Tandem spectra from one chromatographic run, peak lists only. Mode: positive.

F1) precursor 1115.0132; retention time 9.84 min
{194.0350, 100.0},{196.0307, 40.2},{937.0234, 21.0},{171.9959, 19.2},{161.9891, 16.0},{159.1191, 14.6},{176.9886, 14.2},{746.6413, 14.2},{1060.4652, 14.2},{178.0228, 13.2},{759.1696, 13.2},{150.9955, 12.8},{922.0046, 12.5},{445.0911, 11.7},{198.1077, 11.4},{202.0096, 11.4},{458.8343, 11.4},{107.9644, 11.0},{193.0253, 11.0},{441.2990, 11.0},{816.7062, 11.0},{194.8464, 10.3},{176.0208, 10.0},{646.7764, 9.6},{903.9508, 9.3},{523.9477, 8.9},{789.6260, 8.9},{528.8568, 8.5},{887.9368, 8.5},{905.2319, 8.5},{924.9805, 8.5},{391.9558, 8.2},{414.7830, 5.3},{988.4940, 5.3},{930.9467, 5.0},{423.6833, 4.6}

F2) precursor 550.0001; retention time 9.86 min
{115.9610, 100.0},{407.3057, 64.1},{330.8782, 62.0},{288.8383, 60.9},{414.7992, 59.8},{309.9778, 55.4},{542.7379, 55.4},{112.9744, 54.3},{453.2917, 52.2},{366.7763, 43.5},{442.3450, 39.1},{47.0256, 33.7},{453.9615, 33.7},{521.6677, 31.5},{220.9225, 30.4},{234.9541, 30.4},{527.9098, 30.4},{187.0005, 29.3},{487.1628, 29.3},{117.9574, 27.2},{306.8703, 20.7},{338.7813, 19.6},{456.8923, 13.0},{352.8231, 10.9},{98.9673, 5.4}

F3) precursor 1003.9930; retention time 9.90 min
{944.0270, 100.0},{943.9921, 47.9},{305.2409, 41.2},{154.0954, 37.0},{551.1168, 37.0},{555.3583, 36.1},{944.0027, 36.1},{816.5249, 28.6},{809.5443, 25.2},{945.0837, 25.2},{944.9882, 24.4},{534.6540, 21.9},{846.6049, 19.3},{840.8986, 18.5},{1002.0389, 18.5},{542.9191, 17.7},{943.9276, 17.7},{639.0303, 16.0},{947.3000, 15.1},{946.4855, 8.4},{761.5412, 4.2},{826.3824, 4.2}

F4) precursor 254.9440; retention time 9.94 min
{160.9118, 100.0},{198.9271, 90.1},{216.9432, 85.7},{156.9798, 61.5},{185.9324, 61.5},{165.8959, 52.7},{132.9062, 51.7},{213.9260, 50.5},{178.0229, 48.3},{167.9248, 46.1},{183.9133, 43.9},{215.8663, 43.9},{234.9816, 43.9},{209.1179, 42.8},{151.9337, 40.6},{185.1110, 40.6},{234.9480, 40.6},{237.8737, 39.6},{174.9820, 37.4},{178.9202, 37.4},{180.9159, 33.0},{168.0125, 25.3},{251.1275, 15.4},{159.1468, 13.2},{204.9482, 13.2},{99.9031, 5.5}

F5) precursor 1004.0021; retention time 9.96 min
{943.9941, 100.0},{114.0963, 61.5},{359.1771, 51.0},{607.7787, 51.0},{436.3416, 47.9},{140.0604, 40.6},{690.2145, 39.6},{607.4893, 35.4},{825.1235, 34.4},{690.7636, 30.2},{543.6285, 29.2},{922.9658, 27.1},{606.7291, 26.0},{948.0101, 25.0},{845.1281, 22.9},{734.8689, 21.9},{945.9888, 20.8},{760.4424, 16.7},{449.3086, 5.2}

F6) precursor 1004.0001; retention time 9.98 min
{943.9949, 100.0},{733.6454, 52.7},{583.0543, 49.5},{792.6657, 48.4},{579.2158, 44.1},{730.0271, 43.0},{945.0399, 41.9},{677.9236, 37.6},{640.7818, 33.3},{834.5435, 32.3},{944.9703, 32.3},{608.8487, 30.1},{791.6294, 29.0},{836.7415, 24.7},{451.9280, 23.7},{699.5482, 23.7},{922.0165, 23.7},{923.1954, 23.7},{632.7308, 20.4},{876.9098, 16.1},{652.0361, 12.9},{744.9507, 11.8},{932.9546, 5.4}

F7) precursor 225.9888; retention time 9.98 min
{149.9139, 100.0},{120.9572, 57.1},{100.9324, 54.9},{138.9977, 53.9},{168.9217, 53.9},{55.0094, 50.5},{132.9612, 49.4},{163.9431, 49.4},{185.9269, 48.3},{116.9264, 47.2},{118.9430, 47.2},{158.9936, 45.0},{95.0855, 43.9},{174.9792, 42.8},{184.9674, 42.8},{166.9280, 41.7},{171.2163, 41.7},{100.9572, 40.6},{156.9785, 40.6},{114.0896, 39.6},{221.0822, 38.5},{172.9028, 37.4},{116.9694, 36.3},{101.9295, 35.2},{112.9913, 35.2},{166.9563, 35.2},{117.9358, 31.9},{145.9318, 30.8},{135.9430, 29.7},{75.9700, 25.3},{138.9508, 15.4}

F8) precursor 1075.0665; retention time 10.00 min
{154.0912, 100.0},{604.9894, 52.2},{742.7572, 36.0},{815.0853, 30.9},{107.9643, 30.2},{150.9831, 30.2},{158.0838, 30.2},{175.0318, 30.2},{250.1819, 28.7},{621.1685, 27.9},{1008.0950, 27.2},{746.5809, 26.5},{639.1702, 25.7},{686.4385, 25.0},{968.0991, 23.5},{571.1294, 21.3},{524.8908, 20.6},{492.6825, 19.8},{1030.9034, 19.8},{719.0066, 19.1},{724.6482, 18.4},{569.8743, 16.2},{155.1545, 15.4},{488.2569, 13.2},{190.0776, 12.5},{570.5587, 11.0},{722.5547, 8.1},{1012.2892, 3.7}

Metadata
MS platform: maXis
Sample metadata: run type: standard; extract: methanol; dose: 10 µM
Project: NIH Pharmacologically Active Library
MassIVE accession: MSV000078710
